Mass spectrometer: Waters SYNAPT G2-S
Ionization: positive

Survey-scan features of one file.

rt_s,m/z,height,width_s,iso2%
259,981.233,1.8e3,6,-
259,949.239,1.1e3,42,-
262,835.204,1.1e3,5,-
262,1129.263,1.0e3,9,-
262,907.217,2.3e3,46,-
262,265.042,1.1e3,11,-
262,875.225,9.5e2,44,-
262,1096.272,8.8e2,15,-
263,834.199,2.1e3,58,-
263,1023.255,1.1e3,28,-
263,760.185,2.8e3,132,-
264,1130.255,9.8e2,10,-
264,334.326,9.0e2,24,-
265,948.243,1.1e3,5,-
267,761.185,1.3e3,31,-
272,1130.263,1.0e3,17,-
273,1022.256,1.1e3,20,-
273,687.173,1.0e3,3,-
274,1021.256,1.2e3,9,-
274,1056.247,1.3e3,10,-
275,983.236,1.1e3,4,-
276,1055.247,1.4e3,57,-
276,361.352,1.7e3,128,-
276,1097.272,8.9e2,4,-
277,336.087,1.4e3,49,-
277,947.241,1.3e3,23,-
278,230.098,9.5e2,4,-
284,214.247,8.9e2,5,-
285,981.232,1.6e3,47,-
286,906.215,2.2e3,75,-
286,1129.261,1.0e3,13,-
287,161.041,9.2e2,5,-
288,611.153,1.6e3,3,-
288,305.293,1.2e3,26,-
295,873.224,1.3e3,22,-
296,687.168,1.3e3,13,-
297,1056.247,1.2e3,13,-
298,514.512,1.6e3,11,-
300,486.482,1.2e3,19,-
300,687.174,9.2e2,6,-
301,612.155,1.2e3,21,-
303,152.115,9.4e2,13,-
304,907.217,1.8e3,39,-
304,834.208,1.3e3,3,-
304,1056.248,1.3e3,8,-
306,1022.256,9.6e2,12,64
306,875.219,9.8e2,4,-
309,908.221,1.0e3,5,-
310,835.198,1.1e3,14,-
311,874.224,1.3e3,6,-
311,873.230,1.1e3,2,-
311,907.224,9.5e2,8,-
311,1056.246,1.0e3,8,-
314,981.231,1.4e3,30,-
314,947.239,1.3e3,18,-
314,161.040,9.9e2,11,-
316,1129.265,9.6e2,2,-
316,1055.248,1.2e3,23,-
317,115.019,1.1e3,31,-
317,907.216,1.6e3,11,-
318,1021.244,9.3e2,3,-
325,687.169,9.9e2,19,-
327,1021.256,9.9e2,11,-
330,908.215,1.5e3,32,-
331,1022.257,8.8e2,6,-
331,1054.251,9.4e2,1,-
336,161.041,1.1e3,21,-
337,949.240,9.4e2,16,-
337,833.206,1.9e3,1,-
337,948.239,9.8e2,22,-
339,873.230,1.0e3,4,-
341,1054.248,1.1e3,6,-
341,874.227,9.5e2,10,-
344,486.484,9.3e2,10,-
345,907.217,1.5e3,32,-
345,873.225,9.9e2,17,-
347,980.232,1.3e3,23,-
347,1056.247,9.3e2,9,-
350,833.202,1.9e3,36,-
351,982.229,9.4e2,14,-
357,361.354,1.2e3,5,-
357,612.155,1.1e3,1,-
358,906.216,1.7e3,10,-
359,1055.248,1.0e3,7,-
360,908.203,9.6e2,1,-
360,687.170,9.5e2,6,-
360,981.231,1.1e3,5,-
363,611.158,9.5e2,21,-
365,980.233,1.2e3,11,-
365,947.243,9.6e2,10,-
366,686.170,1.6e3,42,-
366,982.237,9.0e2,3,-
367,906.217,1.4e3,6,-
367,908.215,1.3e3,10,-
368,982.226,1.0e3,2,-
368,948.241,9.9e2,3,-
369,948.247,9.5e2,3,-
377,907.225,1.0e3,7,-
379,908.216,1.1e3,28,-
382,906.216,1.5e3,23,-
383,981.236,1.1e3,6,-
384,906.220,1.3e3,6,-
385,161.041,1.1e3,26,-
385,982.230,9.1e2,6,-
390,834.198,1.1e3,6,-
394,686.166,1.0e3,4,-
398,906.216,1.2e3,14,-
399,980.232,1.0e3,9,-
405,834.200,1.1e3,13,-
406,161.041,1.2e3,17,-
409,686.170,1.4e3,27,-
410,191.068,2.0e3,59,-
411,514.512,1.1e3,38,-
412,686.172,9.6e2,3,-
412,149.023,2.6e3,93,-
412,906.215,1.2e3,9,-
412,760.189,1.1e3,5,-
413,514.514,9.0e2,7,-
413,93.000,1.0e3,19,-
417,834.199,1.2e3,24,-
421,237.017,1.3e3,4,-
422,906.215,1.1e3,18,-
426,980.227,8.9e2,3,-
430,610.156,9.9e2,38,-
432,686.171,1.1e3,4,-
432,907.215,9.6e2,23,-
432,237.052,9.3e2,12,-
433,834.199,1.2e3,6,-
437,411.092,8.8e2,3,-
438,93.000,1.0e3,48,-
438,834.199,1.0e3,21,-
438,686.164,8.8e2,4,-
441,161.041,1.4e3,25,-
446,907.218,9.0e2,8,-
452,685.172,1.3e3,14,-
453,249.069,6.2e3,248,-
461,263.097,1.2e3,17,-
461,907.216,1.1e3,2,-
462,832.204,1.1e3,5,-
463,833.202,1.2e3,14,-
466,760.179,9.5e2,5,-
467,133.029,9.3e2,8,-
468,113.004,9.2e2,13,-
468,237.052,1.1e3,18,-
471,758.186,1.6e3,23,-
472,758.189,1.6e3,2,-
472,685.172,1.0e3,11,-
472,832.208,9.1e2,5,-
474,297.138,9.1e2,16,-
479,833.201,9.6e2,10,-
484,906.217,1.0e3,8,-
487,237.052,1.3e3,9,-
488,354.155,9.7e2,3,-
489,279.128,9.2e2,15,-
490,361.352,9.7e2,13,-
492,237.052,1.2e3,13,-
492,760.184,1.2e3,6,-
493,686.170,9.2e2,30,-
494,759.189,1.0e3,1,-
494,113.004,1.0e3,11,-
494,832.200,1.3e3,16,-
504,833.201,1.0e3,10,-
508,361.352,9.0e2,7,-
508,236.056,2.9e3,142,-
508,832.202,1.2e3,15,-
514,685.171,1.0e3,5,-
518,133.029,9.7e2,15,-
518,834.201,9.1e2,13,-
519,685.174,1.1e3,9,-
521,759.186,1.1e3,29,-
522,346.166,2.0e3,190,-
522,337.083,1.1e3,2,-
525,684.171,1.5e3,42,-
532,235.054,2.5e4,242,-
535,297.137,1.4e3,14,-
542,333.323,3.2e3,2,-
542,103.020,1.1e3,12,-
542,361.081,1.1e3,26,-
544,832.200,9.3e2,4,-
544,255.129,9.0e2,8,-
545,237.051,1.1e3,6,-
548,760.184,9.7e2,8,-
550,411.094,8.9e2,6,-
550,250.071,9.5e2,8,-
558,758.186,1.5e3,24,-
559,93.000,1.2e3,25,-
563,759.186,1.0e3,30,-
571,237.052,1.1e3,5,-
571,354.156,9.8e2,12,-
575,336.991,1.2e3,7,-
575,906.219,9.8e2,5,-
575,427.061,1.1e3,8,-
581,104.999,9.4e2,55,-
583,263.097,1.1e3,8,-
585,297.137,1.3e3,10,-
585,262.054,9.4e2,24,-
585,281.143,8.9e2,31,-
586,759.185,1.0e3,11,-
588,685.171,8.9e2,39,-
589,832.200,9.8e2,30,-
594,417.049,1.1e3,12,-
595,354.157,1.0e3,2,-
599,237.051,1.0e3,16,-
600,133.029,1.3e3,36,-
602,337.083,1.2e3,16,-
603,324.183,1.3e3,25,-
603,276.278,9.7e2,59,-
603,176.069,8.8e2,13,-
604,212.089,1.1e3,43,-
604,161.047,1.1e3,2,-
610,233.238,9.8e2,30,-
610,251.017,9.8e2,10,-
610,281.143,9.6e2,21,-
610,411.094,9.6e2,20,-
615,760.184,9.2e2,9,-
620,251.022,3.6e3,7,-
623,251.019,4.1e3,32,-
626,427.059,3.4e3,29,-
626,336.991,1.1e3,26,-
630,311.036,1.3e3,21,-
634,158.993,1.8e3,35,-
635,758.189,1.2e3,6,-
637,341.209,1.2e3,33,-
638,428.060,9.3e2,12,-
640,759.187,8.9e2,31,-
640,139.999,2.3e3,38,-
640,237.051,1.0e3,2,-
640,256.956,1.5e3,29,-
641,255.129,1.1e3,24,-
643,445.070,1.1e3,23,-
643,98.974,8.1e3,43,-
643,427.060,3.5e3,11,-
643,409.049,1.5e3,37,-
648,758.189,9.3e2,8,-
650,427.289,9.9e2,6,-
650,384.249,1.1e3,31,-
657,251.022,2.9e3,8,-
657,409.050,9.8e2,5,-
664,298.169,1.1e3,45,-
664,269.107,8.9e2,4,-
665,758.185,1.1e3,28,-
666,251.024,3.1e3,11,-
666,251.018,1.8e3,8,-
666,251.027,2.2e3,6,-
666,417.049,8.9e2,13,-
668,281.143,9.0e2,53,-
670,367.223,1.0e3,5,-
676,251.020,1.6e3,3,-
680,321.753,9.2e2,2,-
682,262.054,9.7e2,7,-
690,262.054,9.6e2,27,-
694,251.019,1.5e3,4,-
696,149.023,3.8e3,111,-
697,251.018,1.2e3,7,-
703,236.055,1.3e3,5,-
704,337.084,1.1e3,34,-
708,251.026,2.2e3,51,-
708,349.100,1.7e3,87,-
710,236.058,9.1e2,10,-
716,297.137,9.8e2,19,-
716,71.049,8.9e2,45,-
717,147.044,8.8e2,8,-
717,116.999,4.6e3,272,5
717,161.041,2.0e3,51,-
717,261.052,4.7e3,273,-
719,361.081,9.9e2,38,-
719,191.068,2.7e3,201,-
719,119.014,1.4e3,48,-
719,354.155,1.0e3,19,-
721,417.049,1.0e3,16,-
723,335.085,1.0e4,482,-
723,131.014,5.9e3,272,-
723,115.019,1.9e3,137,-
734,251.025,1.3e3,2,-
735,417.051,1.0e3,4,-
738,354.156,9.4e2,4,-
743,297.137,1.1e3,13,-
746,92.999,1.3e3,8,-
748,417.049,1.0e3,15,-
762,133.029,1.3e3,14,-
764,297.137,1.1e3,7,-
764,684.169,9.9e2,25,49
770,141.034,2.0e3,159,-
770,136.009,9.1e2,6,-
784,161.041,2.3e3,36,-
785,361.081,9.5e2,4,-
796,113.004,1.1e3,25,-
796,341.209,1.0e3,3,-
798,136.010,9.5e2,4,-
801,337.083,9.9e2,4,-
805,337.085,1.0e3,6,-
809,417.050,9.5e2,9,-
814,251.029,9.7e2,4,-
816,159.044,6.1e4,272,-
817,360.351,1.1e3,3,-
817,684.171,1.0e3,17,-
819,81.070,9.1e2,19,-
827,104.999,9.8e2,21,-
827,417.050,1.2e3,4,-
828,133.029,1.1e3,44,-
828,324.183,9.1e2,42,-
830,93.000,1.2e3,41,-
832,337.086,1.2e3,14,-
837,337.083,9.0e2,6,-
852,361.081,9.0e2,22,-
852,93.000,9.0e2,18,-
867,360.349,1.1e3,17,-
867,129.034,1.8e3,39,-
867,236.056,9.0e2,2,-
868,93.000,9.0e2,26,-
868,113.004,1.3e3,26,-
868,251.029,9.6e2,5,-
870,336.992,1.8e3,41,-
870,136.009,9.4e2,3,-
870,161.041,2.0e3,55,-
871,160.045,6.0e3,272,-
880,78.985,3.9e3,271,-
895,263.097,9.2e2,16,-
898,337.084,1.0e3,4,-
908,237.017,3.4e3,299,-
911,361.081,1.2e3,32,-
918,337.082,8.8e2,3,-
919,177.053,4.9e3,250,-
924,230.099,1.1e3,16,-
925,337.087,1.1e3,4,-
926,251.027,1.1e3,11,-
926,141.034,2.0e3,52,-
930,337.083,1.0e3,4,-
935,135.008,9.1e3,271,-
944,304.289,9.5e2,12,-
945,686.173,9.9e2,3,-
947,113.004,9.3e2,10,-
950,611.157,1.4e3,12,-
951,687.169,1.3e3,17,-
951,304.289,1.0e3,6,-
951,612.154,1.0e3,11,-
951,161.047,8.9e2,5,-
957,686.170,2.4e3,19,-
965,762.179,9.8e2,7,-
968,758.186,9.4e3,15,55
970,113.004,8.9e2,26,-
971,762.184,9.6e2,10,-
972,149.023,2.7e3,58,-
972,141.034,1.4e3,37,-
972,349.100,1.1e3,35,-
973,873.224,1.6e3,16,-
975,980.220,1.1e3,4,-
976,874.225,1.4e3,8,-
976,832.200,1.2e4,15,64
976,119.014,1.2e3,20,-
977,550.604,8.8e2,16,-
978,129.034,1.0e3,51,-
983,948.241,2.4e3,12,-
983,909.215,6.4e3,17,-
983,949.240,2.3e3,13,-
986,947.240,2.7e3,18,-
986,103.020,1.1e3,31,-
986,950.237,1.1e3,17,28
987,906.216,1.5e4,18,72
987,911.210,1.0e3,16,-
987,1058.238,1.3e3,8,-
988,910.213,3.0e3,14,9
991,761.188,9.2e2,14,-
992,1024.256,1.3e3,19,-
995,981.232,1.6e4,19,49
995,980.231,1.6e4,19,-
995,1024.242,9.6e2,7,-
996,1097.264,9.3e2,6,-
997,1021.255,2.7e3,19,-
998,1023.254,3.1e3,15,-
998,687.170,1.0e3,13,-
1002,1096.270,2.3e3,7,-
1002,497.038,8.9e2,5,-
1003,263.097,9.9e2,25,-
1004,161.041,1.4e3,44,-
1004,1056.246,1.4e4,23,-
1004,1054.247,1.4e4,23,-
1004,1059.243,2.2e3,18,-
1009,1058.244,4.8e3,23,-
1009,1096.272,2.6e3,19,-
1010,834.205,1.5e3,8,-
1011,1055.247,1.5e4,25,-
1012,1097.270,2.8e3,20,36
1012,613.154,8.8e2,6,-
1013,1095.271,2.6e3,21,-
1017,1130.262,9.4e3,32,-
1017,834.199,2.1e3,22,-
1017,1098.273,1.3e3,5,35
1022,1132.260,3.5e3,28,-
1025,1057.258,1.7e3,4,-
1028,1128.262,8.8e3,32,-
1028,1131.261,6.1e3,36,-
1028,1172.285,1.8e3,19,28
1028,1098.278,9.3e2,6,-
1028,1170.287,3.0e3,19,-
1028,613.157,1.1e3,16,-
1030,1058.255,9.3e2,5,-
1031,1171.286,2.8e3,32,-
1031,1169.287,2.5e3,26,-
1031,237.017,1.4e3,48,-
